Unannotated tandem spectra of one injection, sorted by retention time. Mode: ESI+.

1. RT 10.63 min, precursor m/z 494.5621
98.1119 3
125.0988 2
139.1302 2
172.1735 3
212.2338 2
223.0323 2
268.2942 4
269.1277 3
269.3014 2
280.8440 2
280.8694 2
282.3116 8
283.3148 4
284.3407 6
285.3400 3
300.3219 10
301.3258 4
317.1283 2
338.3789 2
350.3624 3
352.8306 2
354.3730 2
357.3907 3
381.8043 3
437.2218 2
473.1805 2
492.5526 6
494.5645 100

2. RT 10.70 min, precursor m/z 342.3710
156.0788 8
181.0837 8
254.2907 7
272.2944 45
273.2950 9
283.3189 6
302.0554 5
310.3481 5
340.3276 5
340.3930 100

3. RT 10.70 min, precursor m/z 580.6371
109.1055 3
177.0902 2
201.0396 3
239.2384 5
267.2689 9
268.3034 8
281.2912 6
282.2781 9
282.3174 6
284.2935 2
284.3304 4
295.2999 3
296.3023 5
296.3291 17
297.3343 3
300.3246 73
301.3283 13
310.3362 3
324.3571 16
326.3910 3
328.3548 6
338.3759 4
352.3875 9
354.3729 3
562.6137 3
577.6595 4
578.6393 93
580.6326 100

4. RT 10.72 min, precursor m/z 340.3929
131.0870 3
183.0689 3
212.2369 7
272.2950 19
273.2947 3
296.3247 8
297.3333 4
311.3614 4
338.3866 4
340.3933 100

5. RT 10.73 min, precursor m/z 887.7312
181.0454 23
240.0619 42
241.0688 14
253.0663 20
319.2263 19
351.1801 14
377.2693 31
391.2838 18
436.2783 19
437.3574 13
449.2862 45
450.2843 14
461.3584 100
462.3645 27
519.3649 15
533.3741 15
551.4955 14
573.4830 22
574.4821 13
575.4191 12
589.4807 16
632.4928 15
645.5064 36
687.5450 15
715.5893 37
745.5961 26
869.7146 15
887.7294 59

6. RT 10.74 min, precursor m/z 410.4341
98.1003 5
102.0985 3
110.1005 2
112.1182 2
223.1600 1
258.2792 1
266.1119 1
272.2893 1
282.3178 2
284.3323 5
300.3269 5
301.3327 1
324.3562 1
326.3798 1
338.3814 4
340.3575 6
350.3710 2
351.3738 2
352.3980 2
354.3717 3
356.3872 35
357.3864 4
392.4243 5
393.4296 2
394.4185 3
408.4174 3
408.4523 1
410.4342 100

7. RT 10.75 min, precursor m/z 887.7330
181.0487 26
240.0609 13
253.0643 16
319.2241 9
337.2393 20
377.2624 34
391.2750 15
436.2771 10
437.2851 8
437.3547 10
449.2886 40
450.2949 12
461.3569 100
462.3716 9
491.3211 10
519.3712 15
533.3761 12
573.4869 30
574.4849 11
576.5035 13
589.4379 13
632.4990 9
645.5107 28
646.5162 10
715.5814 21
716.6019 9
869.7186 14
887.7339 40

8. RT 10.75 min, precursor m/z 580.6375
239.2341 3
242.2475 3
254.2843 4
267.2642 7
268.2996 4
270.3144 4
282.2851 5
282.3182 4
296.3329 16
296.3679 4
297.3300 7
300.3254 55
301.3290 12
312.3633 4
323.3373 3
324.3618 14
325.3663 4
327.3820 3
338.3761 3
352.4051 7
353.3950 4
356.3861 3
366.4156 4
562.6050 4
563.6378 5
577.4774 3
578.6359 100
580.6365 92

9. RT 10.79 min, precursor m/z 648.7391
123.1215 8
153.1190 5
282.2729 7
282.3180 9
290.2158 5
300.2905 11
324.3324 5
340.4015 9
394.4153 6
632.6683 6
646.7093 12
648.7351 100

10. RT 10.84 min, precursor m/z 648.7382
107.0898 5
140.9622 5
251.0929 5
252.2718 5
254.2876 8
270.3146 5
280.3010 5
300.2923 6
310.3372 7
327.3835 6
328.3577 8
338.3760 7
340.3986 5
632.6914 5
646.6603 6
646.7269 18
648.7333 100

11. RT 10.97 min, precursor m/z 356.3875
282.3138 10
300.3258 100
301.3289 16
302.3326 3
310.3456 3
354.4076 62
356.3883 3

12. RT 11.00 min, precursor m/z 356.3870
282.3154 9
283.3200 2
300.3246 100
301.3294 18
310.3476 3
354.4084 32

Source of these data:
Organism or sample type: Trachymyrmex septentrionalis
Instrument: impact
Study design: Extracts of Trachymyrmex septentrionalis fungus garden and ants (adults, and treated groups) colonized or treated with three Trichoderma strains, compared with PBS control. The design aims to profile metabolites produced by Trichoderma in fungus gardens.
Treatment: control (PBS)
Material: ant
Extract: dichloromethane-methanol 2:1
Data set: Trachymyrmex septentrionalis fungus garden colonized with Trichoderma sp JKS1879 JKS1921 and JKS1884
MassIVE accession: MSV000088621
